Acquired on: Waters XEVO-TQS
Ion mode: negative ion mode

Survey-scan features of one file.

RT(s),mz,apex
167,168.646,6.1e6
167,59.393,5.5e6
167,135.667,3.4e6
167,224.165,2.9e6
167,254.068,2.5e6
167,238.957,2.5e6
167,62.019,2.4e6
167,234.090,2.3e6
167,324.759,2.1e6
167,58.240,2.1e6
167,238.380,2.0e6
167,213.151,2.0e6
167,190.034,1.7e6
167,188.626,1.6e6
167,61.571,1.5e6
167,257.974,1.3e6
167,156.479,1.3e6
167,156.735,1.1e6
169,202.649,3.1e6
169,158.208,2.9e6
169,225.702,2.5e6
169,159.873,1.9e6
169,335.067,1.8e6
169,225.125,1.5e6
169,178.636,1.5e6
169,140.726,1.2e6
171,136.243,4.5e6
171,157.696,3.1e6
171,223.397,2.3e6
171,233.450,2.0e6
171,138.612,2.0e6
171,253.492,1.9e6
171,179.148,1.7e6
171,182.542,1.4e6
173,202.969,3.7e6
173,203.418,2.1e6
173,223.333,1.8e6
173,224.613,1.4e6
175,328.472,1.3e6
177,221.347,2.8e6
177,222.180,1.8e6
177,238.444,1.7e6
177,212.703,1.3e6
179,224.869,1.6e6
181,203.098,4.7e6
181,256.182,2.3e6
181,178.572,2.2e6
181,189.074,1.6e6
181,178.700,1.5e6
181,257.334,1.4e6
184,59.393,8.0e6
184,156.671,2.9e6
184,224.229,2.8e6
184,332.314,2.7e6
184,140.982,2.1e6
184,180.877,2.0e6
184,180.941,1.9e6
184,140.918,1.7e6
184,159.489,1.5e6
186,135.282,9.5e6
186,136.691,7.4e6
186,158.080,2.8e6
186,156.287,2.3e6
186,221.668,2.1e6
186,255.093,1.9e6
186,132.208,1.4e6
186,218.914,1.4e6
186,179.084,1.4e6
188,133.297,9.7e6
188,233.322,5.8e6
188,217.313,4.7e6
188,135.346,4.7e6
188,133.361,3.1e6
188,221.796,2.9e6
188,231.337,2.8e6
188,169.415,2.7e6
188,336.604,2.6e6
188,58.305,2.5e6
188,238.893,2.4e6
188,62.275,2.1e6
188,159.937,2.0e6
188,324.823,2.0e6
188,334.235,2.0e6
188,254.965,2.0e6
188,140.726,1.9e6
188,225.382,1.8e6
188,324.630,1.7e6
188,257.462,1.7e6
188,231.401,1.7e6
188,254.132,1.4e6
188,189.586,1.3e6
188,283.075,1.3e6
190,58.433,8.8e6
190,169.094,6.3e6
190,137.204,6.0e6
190,137.268,4.3e6
190,58.369,4.2e6
190,61.699,3.4e6
190,157.568,3.4e6
190,135.410,3.0e6
190,224.933,2.8e6
190,138.997,2.4e6
190,212.895,2.4e6
190,253.620,2.1e6
190,178.892,2.0e6
190,332.122,2.0e6
190,61.635,2.0e6
190,179.212,1.9e6
190,227.110,1.8e6
190,336.732,1.7e6
190,225.766,1.4e6
190,328.792,1.1e6
190,155.326,9.8e5
192,168.966,4.7e6
192,135.539,3.8e6
192,155.454,3.1e6
192,62.211,2.1e6
192,181.069,1.9e6
192,157.440,1.9e6
192,180.621,1.8e6
192,156.799,1.7e6
192,203.354,1.4e6
192,225.061,1.4e6
194,213.215,3.0e6
196,225.958,2.1e6
196,322.582,1.9e6
200,257.910,2.3e6
200,202.457,2.0e6
200,238.508,1.8e6
200,221.475,1.7e6
200,257.590,1.6e6
202,234.090,1.2e6
204,257.846,2.2e6
204,253.748,2.0e6
204,238.444,1.7e6
204,224.869,1.6e6
204,212.703,1.6e6
206,155.647,4.4e6
206,61.891,3.7e6
206,226.022,2.8e6
206,237.292,2.8e6
206,328.728,2.4e6
206,213.087,2.2e6
206,59.457,2.1e6
206,334.939,2.0e6
206,179.148,1.9e6
206,253.492,1.6e6
206,238.701,1.6e6
208,235.243,9.0e6
208,217.441,4.6e6
208,137.268,4.2e6
208,61.699,3.0e6
208,202.841,2.8e6
208,62.019,2.4e6
208,179.084,2.1e6
208,140.982,2.0e6
208,324.502,1.8e6
208,324.438,1.8e6
208,178.700,1.7e6
208,225.125,1.7e6
208,141.238,1.6e6
208,246.705,1.2e6
210,133.233,1.2e7
210,135.282,8.4e6
210,133.297,7.7e6
210,59.393,6.1e6
210,135.346,5.6e6
210,58.369,4.5e6
210,202.585,3.5e6
210,157.568,3.3e6
210,133.361,2.9e6
210,58.240,2.3e6
210,335.003,2.0e6
210,226.726,1.9e6
210,203.354,1.8e6
210,256.246,1.8e6
210,180.749,1.7e6
210,335.067,1.6e6
210,225.574,1.6e6
210,224.485,1.6e6
210,258.038,1.5e6
210,61.507,1.4e6
210,253.364,1.3e6
212,58.433,1.0e7
212,137.139,6.4e6
212,231.273,3.6e6
212,179.020,2.6e6
212,325.079,2.5e6
212,61.635,2.4e6
212,226.086,2.2e6
212,330.585,2.1e6
212,253.876,2.1e6
212,224.293,1.9e6
212,254.132,1.5e6
212,159.809,1.4e6
212,188.818,1.2e6
214,136.243,4.4e6
214,136.179,3.9e6
214,225.766,3.2e6
214,212.767,2.4e6
214,178.636,2.4e6
214,157.312,2.0e6
214,158.272,1.9e6
214,137.332,1.8e6
214,223.333,1.8e6
214,140.918,1.7e6
214,222.116,1.7e6
214,328.856,1.7e6
214,257.654,1.7e6
214,138.740,1.7e6
214,203.418,1.6e6
214,189.266,1.4e6
214,226.854,1.4e6
214,189.010,1.4e6
216,257.526,2.6e6
216,253.812,2.2e6
216,238.829,2.2e6
216,225.189,2.0e6
216,178.828,1.4e6
216,140.854,1.3e6
216,225.382,1.2e6
218,330.265,1.8e6
218,238.957,1.5e6
218,324.566,1.3e6
220,236.203,2.9e6
220,180.621,1.3e6
222,257.398,2.0e6
222,227.046,2.0e6
222,212.703,1.6e6
222,212.575,1.5e6
224,257.782,2.1e6
224,221.732,2.1e6
224,221.475,2.0e6
224,255.157,1.9e6
224,222.180,1.9e6
226,253.300,1.7e6
226,334.875,1.5e6
228,216.737,5.6e6
228,134.258,4.4e6
228,180.877,2.4e6
228,180.813,2.2e6
228,224.997,2.0e6
228,254.965,2.0e6
228,324.630,1.9e6
228,58.176,1.8e6
228,138.869,1.8e6
228,157.248,1.8e6
228,213.215,1.6e6
228,258.167,1.5e6
228,156.735,1.5e6
228,256.246,1.3e6
228,226.342,1.2e6
228,278.657,9.7e5
230,135.282,1.2e7
230,58.433,1.1e7
230,137.139,7.7e6
230,137.204,6.9e6
230,58.305,4.3e6
230,62.083,3.3e6
230,225.958,2.2e6
230,155.390,2.0e6
230,156.287,2.0e6
230,62.019,2.0e6
230,224.549,1.9e6
230,155.326,1.6e6
230,325.143,1.6e6
230,331.033,1.5e6
230,233.450,1.5e6
230,61.507,1.4e6
230,156.927,1.4e6
232,136.883,1.0e7
232,235.307,4.4e6
232,135.667,4.4e6
232,61.955,3.4e6
232,61.635,3.0e6
232,202.713,2.9e6
232,225.254,2.6e6
232,224.805,2.3e6
232,62.275,2.2e6
232,159.425,2.0e6
232,231.401,1.9e6
232,222.116,1.8e6
232,189.266,1.7e6
232,179.148,1.6e6
232,138.997,1.6e6
232,324.951,1.4e6
232,221.796,1.3e6
232,140.982,1.2e6
235,133.297,7.3e6
235,233.386,4.2e6
235,189.330,3.2e6
235,133.361,2.8e6
235,225.830,2.5e6
235,217.505,2.2e6
235,324.759,2.1e6
235,225.574,2.1e6
235,62.211,2.0e6
235,137.332,1.9e6
235,158.208,1.8e6
235,189.202,1.7e6
235,181.069,1.6e6
235,134.194,1.6e6
235,141.174,1.5e6
235,276.544,1.2e6
237,61.827,3.6e6
237,158.080,3.6e6
237,222.052,3.0e6
237,223.397,2.3e6
237,328.408,2.3e6
237,181.133,2.2e6
237,225.510,2.1e6
237,225.318,2.0e6
237,223.333,1.7e6
237,189.970,1.3e6
239,178.572,2.3e6
239,178.508,1.7e6
239,221.283,1.3e6
241,225.638,3.3e6
241,216.481,2.9e6
241,322.774,1.6e6
241,232.105,1.6e6
243,328.472,1.0e6
245,202.521,2.6e6
245,253.940,1.5e6
245,238.316,1.4e6
245,226.598,1.4e6
245,212.895,1.3e6
245,224.357,1.1e6
247,257.270,1.8e6
247,202.457,1.5e6
247,223.268,1.4e6
247,212.575,1.1e6
249,178.828,1.7e6
249,283.139,1.5e6
251,135.282,1.1e7
251,58.433,7.4e6
251,135.346,5.0e6
251,158.144,2.9e6
251,58.240,2.4e6
251,225.766,2.3e6
251,138.997,2.0e6
251,156.287,1.6e6
251,227.239,1.2e6
253,135.667,4.3e6
253,61.635,2.5e6
253,182.926,2.4e6
253,324.566,2.2e6
253,226.918,2.1e6
253,134.194,2.1e6
253,156.991,2.0e6
253,226.726,1.5e6
253,141.238,1.2e6
253,322.966,1.2e6
255,217.185,5.1e6
255,136.115,4.1e6
255,58.305,3.9e6
255,217.377,3.6e6
255,330.521,2.1e6
255,112.932,2.1e6
255,62.211,2.0e6
255,324.887,2.0e6
255,324.759,1.9e6
255,254.837,1.5e6
255,180.877,1.5e6
255,188.882,1.4e6
255,226.342,1.1e6
255,226.790,1.1e6
257,133.297,8.9e6
257,235.243,8.3e6
257,59.393,6.4e6
257,133.361,3.7e6
257,235.371,3.1e6
257,239.085,2.1e6
257,157.248,1.9e6
257,156.863,1.9e6
257,203.418,1.7e6
257,224.229,1.6e6
257,325.207,1.6e6
257,147.130,1.6e6
257,181.197,1.5e6
257,278.785,1.4e6
257,158.848,1.1e6
259,254.068,2.0e6
259,157.119,1.6e6
259,157.312,1.6e6
259,138.676,1.3e6
259,141.174,1.1e6
261,254.901,1.5e6
261,188.626,1.3e6
263,238.637,2.2e6
263,224.741,1.9e6
263,276.928,1.7e6
265,189.330,1.7e6
269,233.578,1.2e6
271,221.411,2.5e6
271,330.201,2.4e6
271,238.316,2.1e6
271,238.957,1.9e6
271,335.131,1.8e6
271,156.799,1.6e6
